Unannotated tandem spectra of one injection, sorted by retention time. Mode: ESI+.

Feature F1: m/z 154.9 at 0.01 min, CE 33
TALL: 136.8
MEDIUM: 135.8
SHORT: 109.0 109.9 137.9 155.0

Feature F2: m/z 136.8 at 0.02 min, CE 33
TALL: 118.8

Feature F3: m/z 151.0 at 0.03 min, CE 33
TALL: 123.1 132.9
MEDIUM: 132.0 151.0
SHORT: 122.1

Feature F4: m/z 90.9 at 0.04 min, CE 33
TALL: 90.8
SHORT: 61.9 73.0 74.0

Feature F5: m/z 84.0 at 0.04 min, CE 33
TALL: 83.9
SHORT: 82.9

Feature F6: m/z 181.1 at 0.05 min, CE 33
TALL: 133.0 134.0
MEDIUM: 134.9 163.0
SHORT: 161.9

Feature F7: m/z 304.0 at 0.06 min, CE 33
TALL: 286.8
MEDIUM: 199.0
SHORT: 286.2

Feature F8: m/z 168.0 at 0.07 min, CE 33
TALL: 149.9 151.1
MEDIUM: 83.8 121.0 121.9 140.1 149.1
SHORT: 84.9 123.0 135.0 139.1

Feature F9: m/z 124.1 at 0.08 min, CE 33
TALL: 107.0 123.8
MEDIUM: 67.9 106.4

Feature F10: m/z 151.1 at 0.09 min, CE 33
TALL: 123.0 131.9 132.9
MEDIUM: 122.0 124.0 151.0
SHORT: 89.0 107.0 108.9 134.0

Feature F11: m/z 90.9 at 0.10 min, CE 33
TALL: 91.0
SHORT: 61.9 73.0

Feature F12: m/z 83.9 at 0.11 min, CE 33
TALL: 83.8

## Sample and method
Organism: Nicotiana tabacum
Run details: method: LC-MS positive ion mode, Thermo LTQ; strain: White Burley; material: leaf
Data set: M-CMV infected Nicotiana tabacum
